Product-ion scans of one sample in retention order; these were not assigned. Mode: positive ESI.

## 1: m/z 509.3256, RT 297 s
* 93.0706 -> 34
* 95.0859 -> 46
* 119.0862 -> 50
* 131.0861 -> 33
* 133.1005 -> 50
* 135.1171 -> 34
* 143.0844 -> 51
* 145.1014 -> 100
* 155.0863 -> 48
* 157.1026 -> 37
* 159.1177 -> 43
* 173.1337 -> 66
* 185.1330 -> 48
* 211.1468 -> 55

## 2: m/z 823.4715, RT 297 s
* 313.1404 -> 2
* 315.1581 -> 2
* 529.2915 -> 16
* 530.2968 -> 5
* 531.3132 -> 3
* 589.3185 -> 100
* 590.3224 -> 35
* 591.3216 -> 8
* 823.4776 -> 69

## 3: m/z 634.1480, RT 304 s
* 119.1028 -> 2
* 157.0985 -> 2
* 206.8984 -> 2
* 279.7263 -> 2
* 298.3127 -> 1
* 305.0142 -> 2
* 334.8407 -> 1
* 452.1204 -> 1
* 477.1913 -> 2
* 505.6527 -> 2
* 519.5067 -> 1
* 618.4915 -> 2
* 625.3185 -> 2
* 634.1553 -> 100

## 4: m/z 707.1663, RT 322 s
* 73.0459 -> 2
* 74.0487 -> 1
* 224.0662 -> 1
* 227.0405 -> 1
* 286.0189 -> 1
* 299.0659 -> 1
* 301.0530 -> 1
* 357.0669 -> 1
* 360.0309 -> 1
* 361.0240 -> 1
* 363.0265 -> 1
* 373.1007 -> 2
* 374.0965 -> 1
* 707.1744 -> 100

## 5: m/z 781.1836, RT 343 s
* 97.0605 -> 3
* 104.1076 -> 6
* 167.0610 -> 4
* 175.0356 -> 4
* 187.0574 -> 3
* 225.0160 -> 3
* 226.0413 -> 5
* 227.0426 -> 4
* 301.0636 -> 6
* 303.0570 -> 4
* 355.0738 -> 4
* 357.0686 -> 3
* 410.0866 -> 3
* 781.1932 -> 100

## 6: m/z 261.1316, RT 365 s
* 84.9133 -> 6
* 91.0502 -> 10
* 105.0382 -> 6
* 124.9378 -> 8
* 152.9546 -> 6
* 170.9727 -> 13
* 170.9935 -> 12
* 172.0019 -> 7
* 189.0888 -> 11
* 193.8851 -> 6
* 194.0089 -> 6
* 200.9484 -> 8
* 202.9512 -> 6
* 261.1296 -> 100

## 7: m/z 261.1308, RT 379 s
* 91.0575 -> 5
* 104.9125 -> 5
* 107.0560 -> 4
* 110.9586 -> 4
* 116.9722 -> 6
* 124.9148 -> 4
* 161.0959 -> 6
* 170.9877 -> 6
* 190.0136 -> 4
* 192.8715 -> 4
* 207.0219 -> 4
* 211.8872 -> 4
* 228.0666 -> 5
* 261.1313 -> 100

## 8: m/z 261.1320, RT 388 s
* 92.9489 -> 10
* 119.0767 -> 4
* 138.1025 -> 4
* 152.9344 -> 3
* 155.9478 -> 4
* 156.9374 -> 4
* 162.9386 -> 5
* 166.9541 -> 6
* 175.0691 -> 4
* 194.0079 -> 5
* 206.1308 -> 7
* 214.1267 -> 4
* 228.8988 -> 9
* 261.1330 -> 100

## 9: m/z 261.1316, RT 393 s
* 79.0236 -> 12
* 105.0694 -> 9
* 117.0661 -> 5
* 132.9677 -> 6
* 144.0580 -> 4
* 147.0816 -> 5
* 161.0986 -> 6
* 170.9747 -> 8
* 170.9944 -> 10
* 184.9379 -> 4
* 189.0104 -> 16
* 233.9046 -> 5
* 245.1549 -> 4
* 261.1310 -> 100

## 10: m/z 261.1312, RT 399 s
* 79.0198 -> 4
* 118.9662 -> 5
* 124.9368 -> 5
* 145.0640 -> 8
* 147.0866 -> 4
* 148.0832 -> 4
* 152.9823 -> 7
* 164.9467 -> 4
* 170.9937 -> 14
* 172.9909 -> 4
* 174.0677 -> 4
* 194.0084 -> 7
* 204.0084 -> 4
* 261.1326 -> 100

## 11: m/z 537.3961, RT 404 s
* 137.1331 -> 1
* 153.9612 -> 1
* 234.0177 -> 1
* 281.2896 -> 3
* 282.2777 -> 12
* 299.3070 -> 2
* 300.3052 -> 1
* 353.0877 -> 1
* 370.9883 -> 1
* 432.2321 -> 1
* 480.3730 -> 1
* 491.3244 -> 1
* 533.9155 -> 1
* 537.3968 -> 100

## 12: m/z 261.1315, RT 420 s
* 77.0395 -> 6
* 93.9552 -> 5
* 130.9337 -> 5
* 144.9474 -> 3
* 148.9321 -> 5
* 161.0989 -> 5
* 170.9965 -> 8
* 176.0026 -> 5
* 189.0060 -> 13
* 192.0940 -> 4
* 193.0110 -> 4
* 194.0133 -> 6
* 228.8971 -> 6
* 261.1305 -> 100

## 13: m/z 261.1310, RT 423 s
* 110.9565 -> 7
* 115.9661 -> 8
* 123.0456 -> 12
* 131.0834 -> 6
* 154.9471 -> 7
* 161.0928 -> 7
* 171.0004 -> 11
* 190.9908 -> 5
* 194.0096 -> 14
* 206.1144 -> 8
* 228.8893 -> 9
* 238.8795 -> 12
* 256.8839 -> 5
* 261.1329 -> 100

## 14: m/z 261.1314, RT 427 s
* 116.9757 -> 5
* 119.0866 -> 11
* 132.0558 -> 6
* 149.0736 -> 6
* 155.9543 -> 4
* 161.0941 -> 4
* 169.9373 -> 5
* 182.9425 -> 4
* 206.1226 -> 5
* 212.8959 -> 4
* 214.9798 -> 4
* 228.8914 -> 4
* 233.9027 -> 8
* 261.1316 -> 100

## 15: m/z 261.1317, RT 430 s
* 79.0238 -> 4
* 123.0431 -> 2
* 147.0852 -> 2
* 156.9636 -> 4
* 164.9611 -> 2
* 170.9951 -> 5
* 205.1196 -> 2
* 218.9634 -> 4
* 219.1254 -> 3
* 220.1740 -> 2
* 228.8182 -> 4
* 228.9015 -> 3
* 256.8973 -> 5
* 261.1300 -> 100

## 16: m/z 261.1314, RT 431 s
* 91.0507 -> 6
* 116.9704 -> 3
* 119.0843 -> 8
* 120.0884 -> 4
* 124.9380 -> 4
* 133.0667 -> 7
* 149.0607 -> 5
* 157.0844 -> 3
* 170.9952 -> 13
* 182.9591 -> 4
* 189.0916 -> 6
* 210.9246 -> 4
* 228.0651 -> 3
* 261.1316 -> 100

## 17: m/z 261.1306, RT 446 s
* 79.0211 -> 6
* 119.0893 -> 6
* 120.9254 -> 4
* 122.0593 -> 4
* 135.0072 -> 5
* 138.9519 -> 4
* 145.8511 -> 6
* 152.9837 -> 5
* 154.9488 -> 12
* 175.9953 -> 4
* 194.0147 -> 5
* 228.9016 -> 5
* 251.9090 -> 5
* 261.1319 -> 100

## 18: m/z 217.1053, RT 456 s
* 80.9481 -> 15
* 105.0702 -> 13
* 155.0630 -> 5
* 217.1071 -> 100

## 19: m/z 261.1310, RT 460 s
* 74.9377 -> 2
* 106.0383 -> 3
* 107.0478 -> 4
* 132.0587 -> 3
* 133.0669 -> 2
* 161.0994 -> 2
* 170.9961 -> 3
* 179.7955 -> 3
* 189.0908 -> 5
* 200.0676 -> 3
* 200.1246 -> 2
* 220.1732 -> 2
* 245.1449 -> 4
* 261.1309 -> 100

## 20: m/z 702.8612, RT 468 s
* 90.9767 -> 50
* 158.9653 -> 49
* 226.9528 -> 100
* 227.9553 -> 3
* 294.9397 -> 8
* 362.9280 -> 41
* 363.9281 -> 3
* 430.9159 -> 34
* 431.9346 -> 3
* 498.8989 -> 6

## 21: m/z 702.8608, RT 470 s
* 81.0677 -> 3
* 89.0575 -> 3
* 90.9771 -> 78
* 158.9644 -> 52
* 159.9652 -> 3
* 177.1183 -> 6
* 226.9532 -> 100
* 294.9397 -> 5
* 362.9263 -> 22
* 365.2055 -> 3
* 418.8817 -> 3
* 430.9123 -> 27
* 431.9326 -> 4
* 692.4196 -> 4

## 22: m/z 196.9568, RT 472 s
* 86.9513 -> 10
* 100.9419 -> 15
* 110.9759 -> 15
* 119.9369 -> 13
* 120.9232 -> 10
* 124.0227 -> 15
* 125.0031 -> 11
* 132.9564 -> 11
* 134.9567 -> 100
* 152.9632 -> 27
* 156.9701 -> 12
* 168.9681 -> 21
* 178.9764 -> 12
* 178.9965 -> 14

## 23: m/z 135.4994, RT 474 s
* 72.9369 -> 49
* 77.0478 -> 13
* 77.9869 -> 24
* 84.9290 -> 10
* 86.0100 -> 14
* 87.8915 -> 11
* 87.9033 -> 21
* 90.9480 -> 100
* 95.0104 -> 62
* 95.9993 -> 77
* 104.0134 -> 74
* 106.9281 -> 10
* 108.9573 -> 48
* 126.9722 -> 13

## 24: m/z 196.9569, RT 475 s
* 79.0226 -> 24
* 87.9069 -> 12
* 103.9317 -> 17
* 103.9617 -> 22
* 117.9299 -> 11
* 119.9363 -> 10
* 134.9562 -> 100
* 143.0143 -> 12
* 150.9506 -> 17
* 151.9615 -> 10
* 152.9663 -> 83
* 153.9729 -> 12
* 156.9455 -> 12
* 178.9465 -> 15

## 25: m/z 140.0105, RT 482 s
* 78.9961 -> 11
* 80.9924 -> 25
* 90.9828 -> 9
* 97.0079 -> 100
* 97.9984 -> 13
* 99.0046 -> 35
* 101.9935 -> 9
* 108.0081 -> 9
* 109.0955 -> 13
* 110.0128 -> 17
* 117.0144 -> 15
* 124.9658 -> 42
* 129.9673 -> 9
* 131.9984 -> 9

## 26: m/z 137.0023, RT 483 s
* 76.9982 -> 6
* 77.9864 -> 20
* 78.9935 -> 7
* 86.0032 -> 21
* 86.9928 -> 69
* 87.9985 -> 9
* 95.0092 -> 100
* 95.9999 -> 53
* 99.0057 -> 5
* 100.9420 -> 4
* 104.0147 -> 45
* 108.0113 -> 8
* 116.0068 -> 12
* 125.0094 -> 13

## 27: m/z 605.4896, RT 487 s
* 150.9508 -> 11
* 152.9477 -> 50
* 155.9349 -> 19
* 170.9591 -> 100
* 188.9677 -> 13
* 247.9337 -> 8
* 321.9348 -> 7
* 489.4848 -> 7
* 536.4887 -> 15
* 545.4896 -> 98
* 545.9894 -> 25
* 546.4829 -> 16
* 566.4863 -> 11
* 575.4883 -> 13

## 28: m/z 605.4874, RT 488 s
* 137.9223 -> 12
* 152.9479 -> 41
* 155.9347 -> 13
* 168.9632 -> 8
* 170.9574 -> 90
* 188.9699 -> 10
* 321.9308 -> 10
* 536.4845 -> 11
* 545.4899 -> 100
* 545.9946 -> 15
* 546.4846 -> 15
* 565.9630 -> 11
* 566.4896 -> 14
* 575.4899 -> 21

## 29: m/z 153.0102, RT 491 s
* 72.9369 -> 22
* 78.9961 -> 52
* 79.0228 -> 17
* 90.9474 -> 26
* 97.0077 -> 100
* 101.0153 -> 24
* 108.9582 -> 18
* 110.0203 -> 18
* 118.0162 -> 16
* 122.9714 -> 18
* 123.0089 -> 39
* 140.9802 -> 19
* 141.0182 -> 40
* 141.9904 -> 15

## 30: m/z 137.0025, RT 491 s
* 77.9865 -> 22
* 86.0023 -> 24
* 86.9929 -> 100
* 87.9063 -> 5
* 95.0088 -> 66
* 95.1155 -> 9
* 95.9988 -> 86
* 97.0079 -> 11
* 99.0056 -> 9
* 101.9975 -> 5
* 104.0128 -> 64
* 105.0050 -> 10
* 116.0097 -> 23
* 120.9646 -> 7

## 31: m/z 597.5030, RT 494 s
* 154.9879 -> 5
* 172.9956 -> 5
* 395.4865 -> 5
* 451.4944 -> 6
* 453.9460 -> 4
* 472.4942 -> 6
* 498.4992 -> 7
* 507.5046 -> 6
* 519.4908 -> 17
* 528.4976 -> 100
* 528.9999 -> 17
* 537.4995 -> 23
* 538.0031 -> 7
* 565.9553 -> 6

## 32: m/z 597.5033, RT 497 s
* 154.9812 -> 14
* 172.9973 -> 16
* 451.4886 -> 8
* 498.4962 -> 10
* 507.5016 -> 8
* 519.4937 -> 32
* 520.0001 -> 7
* 528.4976 -> 100
* 528.7343 -> 7
* 529.0023 -> 19
* 529.4988 -> 10
* 537.5021 -> 13
* 545.9553 -> 7
* 565.9772 -> 10

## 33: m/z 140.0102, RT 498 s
* 80.9398 -> 9
* 80.9918 -> 23
* 88.9917 -> 11
* 97.0049 -> 55
* 99.0034 -> 100
* 106.9921 -> 11
* 107.9683 -> 6
* 116.9666 -> 6
* 118.0200 -> 16
* 122.9654 -> 8
* 123.9767 -> 7
* 124.9676 -> 25
* 127.0010 -> 7
* 131.9940 -> 8

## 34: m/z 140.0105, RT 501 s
* 78.9971 -> 18
* 86.9941 -> 12
* 88.9908 -> 24
* 95.0096 -> 14
* 97.0081 -> 100
* 99.0035 -> 56
* 101.9923 -> 11
* 110.9311 -> 13
* 111.0076 -> 17
* 119.0007 -> 17
* 120.9540 -> 13
* 124.9632 -> 25
* 125.9702 -> 22
* 132.0075 -> 16

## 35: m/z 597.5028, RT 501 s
* 152.9497 -> 5
* 154.9866 -> 9
* 172.9950 -> 9
* 451.4995 -> 9
* 453.9560 -> 9
* 507.4945 -> 13
* 519.4909 -> 37
* 519.7264 -> 6
* 528.5010 -> 100
* 529.0011 -> 9
* 530.4899 -> 5
* 537.5024 -> 12
* 545.4900 -> 8
* 565.9655 -> 13

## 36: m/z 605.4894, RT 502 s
* 123.9907 -> 10
* 152.9469 -> 40
* 153.9440 -> 7
* 155.9369 -> 16
* 170.9585 -> 91
* 188.9671 -> 17
* 321.9277 -> 7
* 536.4813 -> 8
* 545.4895 -> 100
* 545.9922 -> 17
* 546.4879 -> 9
* 565.9698 -> 7
* 566.4921 -> 10
* 575.4858 -> 19

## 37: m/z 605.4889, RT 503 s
* 137.9240 -> 12
* 152.9491 -> 46
* 155.9340 -> 16
* 170.9581 -> 100
* 171.9587 -> 7
* 173.9491 -> 6
* 188.9683 -> 20
* 247.9310 -> 10
* 321.9353 -> 8
* 536.4816 -> 9
* 545.4892 -> 71
* 545.9877 -> 19
* 575.4939 -> 17
* 575.9885 -> 9

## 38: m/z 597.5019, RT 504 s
* 154.9852 -> 16
* 319.9351 -> 12
* 433.9451 -> 8
* 451.4958 -> 18
* 498.4879 -> 8
* 507.4875 -> 12
* 519.4920 -> 44
* 519.9896 -> 13
* 528.4953 -> 100
* 528.9924 -> 21
* 529.4945 -> 12
* 537.5062 -> 18
* 545.9521 -> 13
* 565.9672 -> 15

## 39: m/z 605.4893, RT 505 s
* 137.9237 -> 16
* 152.9478 -> 44
* 155.9342 -> 15
* 168.9630 -> 10
* 170.9587 -> 100
* 188.9680 -> 19
* 247.9324 -> 10
* 321.9292 -> 10
* 536.4839 -> 9
* 545.4904 -> 66
* 545.9870 -> 14
* 565.9678 -> 8
* 566.4941 -> 8
* 575.4908 -> 20

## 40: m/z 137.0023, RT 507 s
* 77.9877 -> 12
* 86.0033 -> 42
* 86.9931 -> 82
* 87.9291 -> 8
* 95.0098 -> 100
* 96.0000 -> 77
* 97.9913 -> 7
* 99.0044 -> 10
* 104.0150 -> 45
* 105.0050 -> 10
* 106.0157 -> 7
* 123.9510 -> 5
* 124.9411 -> 5
* 125.0122 -> 13

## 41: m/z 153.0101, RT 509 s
* 72.9381 -> 8
* 78.9958 -> 36
* 79.0203 -> 15
* 90.9445 -> 19
* 97.0078 -> 100
* 101.0140 -> 40
* 104.9950 -> 23
* 108.9573 -> 12
* 109.0087 -> 12
* 110.0192 -> 21
* 123.0078 -> 27
* 139.0006 -> 16
* 140.9808 -> 21
* 141.0168 -> 23

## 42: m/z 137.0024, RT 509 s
* 70.9839 -> 6
* 77.9876 -> 42
* 86.0028 -> 20
* 86.9932 -> 82
* 87.9268 -> 7
* 90.9804 -> 9
* 95.0100 -> 100
* 95.9991 -> 55
* 97.0028 -> 9
* 104.0124 -> 39
* 116.0052 -> 52
* 116.9938 -> 6
* 119.9064 -> 5
* 125.0182 -> 10

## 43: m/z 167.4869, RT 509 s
* 97.0078 -> 69
* 100.0009 -> 84
* 101.9978 -> 73
* 108.0179 -> 60
* 108.9573 -> 48
* 109.0055 -> 28
* 110.0097 -> 52
* 111.0032 -> 40
* 123.9925 -> 36
* 134.9194 -> 30
* 134.9564 -> 100
* 150.9498 -> 36
* 151.9749 -> 23
* 152.9702 -> 58

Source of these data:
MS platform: Maxis II HD Bruker q-TOF
This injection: run type: standard
Study: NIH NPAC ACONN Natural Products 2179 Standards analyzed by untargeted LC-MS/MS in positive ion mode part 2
